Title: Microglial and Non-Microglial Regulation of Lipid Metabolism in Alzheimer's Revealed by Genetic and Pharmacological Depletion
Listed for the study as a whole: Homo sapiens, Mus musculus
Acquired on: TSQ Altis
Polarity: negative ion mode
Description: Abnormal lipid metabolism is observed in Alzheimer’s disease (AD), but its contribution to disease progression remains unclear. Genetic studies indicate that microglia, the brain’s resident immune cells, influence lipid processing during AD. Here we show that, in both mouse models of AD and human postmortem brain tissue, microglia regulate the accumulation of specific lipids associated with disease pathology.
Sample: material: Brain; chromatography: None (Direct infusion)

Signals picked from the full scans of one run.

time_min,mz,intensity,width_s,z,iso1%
0.43,733.4,6.0e4,25,-,-
0.43,928.2,5.8e4,4,-,-
0.43,987.1,5.0e4,8,-,-
0.43,880.2,5.0e4,18,-,-
0.43,985.2,4.6e4,5,1,99
0.43,941.3,4.3e4,38,-,-
0.44,742.2,1.6e5,4,-,-
0.44,862.6,9.9e4,24,-,-
0.44,811.4,9.7e4,23,-,-
0.44,713.3,9.3e4,20,-,-
0.44,821.3,7.9e4,5,-,-
0.44,741.1,7.2e4,18,-,-
0.44,669.0,7.1e4,8,-,-
0.44,674.3,6.3e4,14,-,-
0.44,818.9,6.0e4,7,-,-
0.44,611.9,5.7e4,19,-,-
0.44,983.3,5.4e4,6,-,-
0.44,998.9,5.3e4,15,-,-
0.44,664.9,4.9e4,6,-,-
0.44,960.7,4.8e4,11,-,-
0.44,966.3,4.6e4,6,-,-
0.44,905.8,4.4e4,18,-,-
0.44,873.4,4.2e4,10,-,-
0.44,958.7,3.8e4,6,-,-
0.45,736.1,7.9e4,11,-,-
0.45,614.1,7.5e4,6,-,-
0.45,619.5,6.3e4,18,-,-
0.45,924.7,6.0e4,9,-,-
0.45,881.5,5.9e4,6,-,-
0.45,974.1,5.6e4,7,-,-
0.45,827.7,5.0e4,15,-,-
0.45,616.5,4.8e4,5,-,-
0.45,633.0,4.7e4,13,-,-
0.45,995.6,4.7e4,8,-,-
0.45,952.2,4.6e4,8,-,-
0.45,981.4,4.5e4,8,-,-
0.47,664.1,6.9e4,10,-,-
0.47,627.7,6.5e4,3,-,-
0.47,614.5,6.2e4,14,-,-
0.47,621.2,6.2e4,18,-,-
0.47,908.3,6.1e4,7,-,-
0.47,606.3,6.0e4,10,-,-
0.47,800.3,5.9e4,38,-,-
0.47,661.6,5.9e4,6,-,-
0.47,673.8,5.2e4,7,-,-
0.47,953.9,3.9e4,19,-,-
0.47,947.1,3.3e4,10,-,-
0.48,914.4,6.0e4,7,-,-
0.48,640.4,4.9e4,10,-,-
0.48,855.0,4.4e4,6,-,-
0.48,912.1,4.4e4,11,-,-
0.48,967.0,3.5e4,12,-,-
0.48,911.2,3.4e4,9,-,-
0.48,951.1,3.3e4,13,-,-
0.48,929.0,3.0e4,7,-,-
0.49,809.5,1.0e5,33,-,-
0.49,694.9,6.9e4,14,-,-
0.49,629.9,5.8e4,15,-,-
0.49,682.2,5.7e4,22,-,-
0.49,917.5,4.9e4,14,-,-
0.49,858.0,4.6e4,5,-,-
0.49,969.5,3.8e4,10,-,-
0.51,612.8,8.8e4,5,-,-
0.51,674.5,6.9e4,6,-,-
0.51,652.6,6.1e4,13,-,-
0.51,870.4,6.1e4,18,-,-
0.51,713.9,6.1e4,5,-,-
0.51,704.6,5.6e4,18,-,-
0.51,899.8,4.8e4,13,-,-
0.51,714.8,4.8e4,9,-,-
0.51,648.9,4.8e4,6,-,-
0.51,980.1,4.5e4,18,-,-
0.51,951.6,4.2e4,24,-,-
0.51,913.3,4.1e4,10,-,-
0.52,926.5,6.4e4,26,-,-
0.52,944.7,6.0e4,6,-,-
0.52,633.9,5.3e4,12,-,-
0.52,651.8,4.8e4,7,-,-
0.52,857.1,4.1e4,9,-,-
0.53,659.3,9.5e4,4,-,-
0.53,661.1,9.2e4,11,-,-
0.53,895.3,4.8e4,10,-,-
0.53,648.1,3.9e4,24,-,-
0.55,677.6,7.6e4,6,-,-
0.55,626.4,7.4e4,4,-,-
0.55,817.1,7.3e4,3,-,-
0.55,713.0,7.2e4,5,-,-
0.55,759.8,6.7e4,6,-,-
0.55,603.5,6.3e4,6,-,-
0.55,706.3,6.0e4,16,-,-
0.55,639.2,5.7e4,17,-,-
0.55,620.7,5.0e4,14,-,-
0.55,653.7,4.7e4,9,-,-
0.55,923.8,4.3e4,9,-,-
0.55,607.7,4.1e4,6,-,-
0.55,998.3,4.1e4,10,-,-
0.55,985.7,3.6e4,7,-,-
0.56,876.9,5.9e4,8,-,-
0.56,997.0,4.8e4,3,-,-
0.56,910.6,4.6e4,14,-,-
0.56,872.8,4.6e4,15,-,-
0.56,988.0,3.5e4,7,-,-
0.57,956.6,7.0e4,4,-,-
0.57,959.3,6.3e4,11,-,-
0.57,621.5,5.1e4,6,-,-
0.57,881.1,4.9e4,6,-,-
0.57,933.8,4.8e4,9,-,-
0.57,907.1,4.4e4,5,-,-
0.57,914.9,4.2e4,20,-,-
0.59,813.3,6.2e4,30,-,-
0.59,638.4,6.2e4,7,-,-
0.59,610.4,6.1e4,15,-,-
0.59,800.6,5.5e4,5,-,-
0.59,696.6,5.2e4,8,-,-
0.59,695.9,5.2e4,13,-,-
0.59,948.3,4.5e4,23,-,-
0.59,958.5,3.7e4,8,-,-
0.59,989.7,2.9e4,6,-,-
0.60,726.0,1.1e5,6,-,-
0.60,724.1,8.2e4,7,-,-
0.60,905.5,6.2e4,8,-,-
0.60,663.2,4.8e4,25,-,-
0.60,711.7,3.7e4,6,-,-
0.60,922.1,3.1e4,7,-,-
0.61,675.4,1.1e5,22,-,-
0.61,758.1,6.5e4,14,-,-
0.61,757.3,6.5e4,6,-,-
0.61,665.0,6.3e4,9,-,-
0.61,705.1,6.3e4,3,-,-
0.61,604.3,6.0e4,4,-,-
0.61,615.5,6.0e4,25,-,-
0.61,929.3,4.0e4,11,-,-
0.63,770.0,7.3e4,9,-,-
0.63,756.2,7.2e4,6,-,-
0.63,629.0,6.7e4,28,-,-
0.63,808.0,6.4e4,8,-,-
0.63,623.3,6.4e4,7,-,-
0.63,883.1,5.5e4,4,-,-
0.63,662.2,5.5e4,19,-,-
0.63,646.5,5.2e4,13,-,-
0.63,938.3,4.8e4,9,-,-
0.63,923.1,3.9e4,14,-,-
0.64,631.8,6.7e4,18,-,-
0.64,876.1,6.3e4,17,-,-
0.64,855.0,5.4e4,10,-,-
0.64,894.8,4.1e4,10,-,-
0.65,804.7,1.1e5,9,-,-
0.65,912.5,8.7e4,15,-,-
0.65,803.5,5.4e4,22,-,-
0.65,914.3,4.4e4,13,-,-
0.65,909.0,3.9e4,5,-,-
0.67,820.8,6.8e4,7,-,-
0.67,926.8,6.7e4,10,-,-
0.67,653.7,6.4e4,3,1,50
0.67,715.7,6.4e4,10,-,-
0.67,966.3,4.9e4,8,-,-
0.67,640.4,4.7e4,4,-,-
0.67,989.0,4.0e4,5,-,-
0.68,710.8,1.1e5,14,-,-
0.68,714.3,7.2e4,14,-,-
0.68,812.6,7.1e4,15,-,-
0.68,893.2,6.8e4,22,-,-
0.68,705.8,6.0e4,11,-,-
0.68,781.3,5.8e4,16,-,-
0.68,703.0,5.8e4,6,-,-
0.68,650.8,5.5e4,13,-,-
0.68,905.1,5.4e4,9,-,-
0.68,827.7,5.3e4,4,-,-
0.68,732.0,5.3e4,5,-,-
0.68,940.5,5.1e4,6,-,-
0.68,943.3,4.6e4,24,-,-
0.68,936.8,4.5e4,18,-,-
0.68,911.5,4.3e4,35,-,-
0.68,913.9,3.5e4,6,-,-
0.69,643.1,9.4e4,8,-,-
0.69,693.1,8.8e4,10,-,-
0.69,675.8,6.9e4,6,-,-
0.69,908.5,6.6e4,14,-,-
0.69,603.9,6.1e4,11,-,-
0.69,644.4,6.0e4,25,-,-
0.69,666.6,5.4e4,18,-,-
0.69,705.2,5.3e4,10,-,-
0.69,898.6,5.3e4,12,1,68
0.69,633.4,5.2e4,14,-,-
0.69,673.9,5.1e4,5,-,-
0.69,617.7,5.1e4,9,-,-
0.69,931.5,5.0e4,37,-,-
0.69,932.5,4.8e4,11,-,-
0.69,980.5,4.6e4,13,-,-
0.69,991.1,4.6e4,5,-,-
0.69,620.2,4.6e4,6,-,-
0.69,939.5,4.3e4,10,-,-
0.69,925.9,3.8e4,6,-,-
0.71,670.2,6.7e4,18,-,-
0.71,707.3,5.9e4,6,-,-
0.71,734.5,5.9e4,16,-,-
0.71,918.4,5.1e4,26,-,-
0.71,650.0,5.1e4,22,-,-
0.71,870.9,4.8e4,13,-,-
0.71,948.6,4.4e4,6,-,-
